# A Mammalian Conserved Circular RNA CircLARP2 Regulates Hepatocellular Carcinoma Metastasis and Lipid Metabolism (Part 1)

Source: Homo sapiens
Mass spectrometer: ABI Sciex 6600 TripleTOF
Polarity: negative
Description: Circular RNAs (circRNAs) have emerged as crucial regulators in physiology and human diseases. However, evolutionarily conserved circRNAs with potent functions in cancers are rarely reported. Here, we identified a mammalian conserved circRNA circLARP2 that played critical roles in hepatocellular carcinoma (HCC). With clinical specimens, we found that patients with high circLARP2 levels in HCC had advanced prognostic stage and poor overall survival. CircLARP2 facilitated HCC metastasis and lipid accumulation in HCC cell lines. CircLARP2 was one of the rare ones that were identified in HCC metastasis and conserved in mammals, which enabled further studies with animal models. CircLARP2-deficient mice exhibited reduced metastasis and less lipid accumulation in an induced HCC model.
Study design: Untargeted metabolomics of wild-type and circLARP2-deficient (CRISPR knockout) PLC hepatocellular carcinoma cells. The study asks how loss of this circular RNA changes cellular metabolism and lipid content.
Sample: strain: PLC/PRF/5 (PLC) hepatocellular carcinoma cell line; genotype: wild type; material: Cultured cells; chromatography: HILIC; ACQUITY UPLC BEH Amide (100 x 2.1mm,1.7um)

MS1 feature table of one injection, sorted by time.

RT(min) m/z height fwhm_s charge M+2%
16.51 1505.920 1.7e5 15 - -
16.51 1583.944 1.7e5 13 - -
16.51 1535.951 1.6e5 12 1 62
16.51 1027.846 1.3e5 7 1 -
16.53 1609.960 1.1e5 6 1 62
16.53 1053.863 1.0e5 9 1 -
16.55 1361.953 5.1e5 9 1 38
16.56 1383.932 1.4e5 11 1 -
16.58 1409.951 5.3e5 9 1 -
16.58 1503.944 4.2e5 7 1 -
16.58 245.984 1.0e5 18 - -
16.58 328.047 9.5e4 100 - -
16.60 1500.003 2.8e5 9 1 -
16.60 1571.941 1.6e5 9 1 -
16.60 1497.937 1.5e5 7 1 -
16.60 1493.924 1.2e5 6 1 100
16.62 238.932 1.4e5 11 - -
16.62 1519.938 1.2e5 5 1 83
16.64 1461.982 1.2e6 8 1 48
16.64 248.961 7.2e5 11 1 -
16.64 316.949 5.1e5 9 1 -
16.64 310.932 3.8e5 11 - -
16.64 1529.968 3.0e5 8 1 46
16.64 378.920 2.3e5 10 - -
16.64 820.743 2.0e5 5 1 -
16.64 384.937 1.9e5 8 - -
16.64 306.920 1.2e5 8 - -
16.64 225.898 1.2e5 9 - -
16.64 1597.959 1.1e5 6 1 -
16.65 846.759 2.1e5 7 1 -
16.65 822.758 1.9e5 7 1 -
16.65 1504.034 1.3e5 9 1 -
16.65 1489.005 1.2e5 4 - -
16.67 1466.022 5.3e5 6 1 41
16.67 848.774 3.1e5 6 1 20
16.67 1507.936 1.7e5 14 1 -
16.67 1481.922 9.6e4 9 1 -
16.69 1397.951 7.3e5 12 1 -
16.69 1491.952 4.6e5 13 1 43
16.69 1586.959 1.6e5 16 - -
16.69 1559.943 1.4e5 10 1 -
16.69 1553.928 9.2e4 15 1 -
16.71 1349.953 4.7e5 8 1 33
16.71 1485.940 2.0e5 12 1 -
16.73 1067.877 6.1e5 9 1 24
16.73 232.932 2.1e5 79 - -
16.73 390.871 1.1e5 74 - -
16.73 1579.937 1.0e5 15 - -
16.74 1517.969 7.9e5 14 1 -
16.74 1093.893 4.5e5 10 1 -
16.74 1041.862 3.0e5 8 1 27
16.74 1119.910 1.2e5 16 1 -
16.76 1511.951 3.0e5 12 1 61
16.76 1526.916 1.0e5 10 1 58
16.78 1465.940 1.8e5 10 1 47
16.80 248.974 9.6e5 476 - -
16.80 1537.967 1.7e5 10 1 82
16.81 1543.987 4.4e5 10 1 51
16.81 1585.958 1.6e5 19 - -
16.83 1533.945 1.6e5 13 1 -
16.83 1611.973 1.4e5 6 1 -
16.85 1480.031 1.0e6 10 1 -
16.85 848.775 2.2e5 6 1 -
16.85 1502.015 2.2e5 12 1 -
16.87 1483.041 1.9e5 9 - -
16.87 822.759 1.3e5 5 1 -
16.89 1411.967 3.0e5 10 1 -
16.90 1463.998 1.0e6 8 1 43
16.90 1437.982 7.3e5 9 1 -
16.90 1531.984 2.4e5 8 1 -
16.90 1107.909 2.2e5 9 1 33
16.90 1505.961 1.4e5 9 1 -
16.90 1363.970 9.5e4 11 1 -
16.92 1081.893 3.3e5 9 1 -
16.92 1055.877 1.4e5 7 1 -
16.94 1468.034 6.3e5 9 1 43
16.94 304.915 2.0e5 44 - -
16.94 1490.020 1.4e5 6 1 -
16.94 452.924 1.4e5 6 - -
16.94 300.903 9.4e4 11 - -
16.96 384.937 3.1e5 9 - -
16.96 306.920 1.9e5 9 - -
16.96 256.956 9.9e4 10 - -
17.01 1493.969 5.0e5 11 1 45
17.01 1519.985 4.6e5 11 1 42
17.01 1561.961 1.6e5 12 1 46
17.01 1487.952 1.6e5 9 1 -
17.01 1510.955 1.5e5 13 - -
17.01 1587.971 1.3e5 14 1 48
17.01 1536.972 1.1e5 15 - -
17.01 1555.941 1.1e5 9 1 45
17.01 1483.938 1.0e5 7 1 -
17.03 1377.983 6.4e5 7 1 35
17.03 1513.968 1.3e5 12 1 76
17.03 1539.982 1.1e5 12 1 76
17.05 848.774 3.4e5 5 1 29
17.05 1546.001 3.3e5 12 1 46
17.05 874.790 1.5e5 6 1 -
17.05 701.497 1.3e5 5 2 -
17.05 1613.990 9.4e4 13 1 49
